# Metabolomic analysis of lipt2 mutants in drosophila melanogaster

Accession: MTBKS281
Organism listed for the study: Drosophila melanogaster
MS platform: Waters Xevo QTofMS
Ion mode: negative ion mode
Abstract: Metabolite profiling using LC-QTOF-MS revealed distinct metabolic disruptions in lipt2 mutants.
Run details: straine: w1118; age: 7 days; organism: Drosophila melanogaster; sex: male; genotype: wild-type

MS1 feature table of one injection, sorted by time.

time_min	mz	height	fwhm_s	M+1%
1.01	142.016	1.0e1	5	-
1.01	726.234	6.1e0	7	-
1.01	807.207	2.0e0	6	-
1.02	181.066	1.4e1	20	14
1.02	99.007	2.0e0	6	-
1.06	124.005	1.2e1	13	-
1.06	117.932	4.1e0	4	-
1.07	174.115	5.1e0	8	-
1.08	158.991	3.0e1	14	-
1.08	215.114	1.3e1	7	-
1.08	111.022	6.1e0	6	-
1.09	376.106	2.0e1	6	-
1.09	60.018	6.1e0	9	-
1.09	112.898	2.0e0	4	-
1.10	202.984	2.1e1	7	-
1.10	234.979	1.0e1	13	-
1.10	156.103	4.1e0	10	-
1.12	240.964	1.0e1	17	-
1.13	108.903	1.6e1	31	-
1.13	128.961	1.5e1	10	-
1.14	116.971	1.5e1	17	-
1.14	92.928	7.1e0	8	-
1.15	134.944	1.0e1	22	-
1.15	89.024	1.0e1	10	-
1.16	144.975	8.8e0	4	-
1.16	202.028	8.1e0	6	-
1.17	70.947	2.8e1	11	-
1.17	134.892	1.6e1	17	-
1.17	100.931	6.1e0	6	-
1.19	201.022	2.4e1	6	-
1.19	118.928	1.2e1	12	-
1.19	192.959	8.1e0	11	-
1.19	214.048	5.1e0	2	-
1.21	128.957	1.3e1	12	-
1.22	215.029	1.7e1	16	-
1.22	74.940	7.1e0	6	-
1.24	116.928	2.8e1	16	-
1.24	110.899	1.9e1	11	-
1.24	179.057	1.2e1	6	-
1.24	94.928	4.1e0	5	-
1.26	145.063	6.6e0	12	-
1.27	202.983	1.8e1	5	-
1.27	474.065	2.0e0	5	-
1.28	119.033	1.3e1	4	-
1.28	120.033	2.0e0	6	-
1.29	120.928	1.0e1	10	-
1.30	134.939	1.0e1	10	-
1.32	156.104	5.1e0	6	-
1.32	154.063	4.1e0	5	-
1.33	132.946	2.5e1	33	-
1.33	157.992	1.7e1	9	-
1.33	112.897	4.1e0	11	-
1.33	341.103	3.0e0	5	-
1.34	144.973	8.1e0	6	-
1.34	146.078	8.1e0	8	-
1.35	124.010	8.1e0	10	-
1.36	244.064	3.0e0	4	-
1.37	60.020	4.0e0	11	-
1.37	338.930	3.0e0	6	-
1.39	181.070	1.4e1	15	-
1.39	102.955	6.1e0	20	-
1.40	112.984	1.0e1	14	-
1.41	94.922	4.1e0	7	-
1.42	128.956	1.3e1	6	-
1.42	146.083	7.1e0	4	-
1.42	135.033	6.1e0	8	-
1.42	144.969	5.1e0	9	-
1.44	118.924	2.1e1	8	-
1.47	119.033	1.4e1	8	-
1.48	228.065	3.1e1	7	-
1.48	61.018	3.0e0	5	-
1.49	340.048	6.1e0	6	-
1.49	244.074	2.0e0	4	-
1.50	116.975	1.3e1	4	-
1.51	116.929	3.2e1	6	-
1.51	146.080	4.1e0	9	-
1.51	135.041	3.0e0	7	-
1.53	78.959	2.2e1	6	-
1.53	352.949	6.1e0	6	-
1.53	118.966	4.1e0	6	-
1.53	223.016	2.0e0	6	-
1.53	318.978	2.0e0	8	-
1.54	179.055	8.1e0	3	-
1.55	108.901	1.0e1	6	-
1.57	110.898	1.1e1	7	-
1.58	89.023	7.1e0	10	-
1.58	87.007	4.7e0	6	-
1.60	160.936	7.1e0	6	-
1.61	101.021	3.0e0	6	-
1.62	218.921	3.0e0	6	-
1.63	132.947	2.5e1	7	-
1.64	60.016	4.1e0	5	-
1.64	337.971	2.0e0	6	-
1.67	234.976	1.2e1	6	-
1.67	134.945	8.1e0	6	-
1.68	112.985	1.1e1	7	-
1.69	253.998	1.1e1	8	-
1.69	120.928	6.1e0	4	-
1.69	160.924	5.1e0	6	-
1.70	110.901	1.5e1	13	-
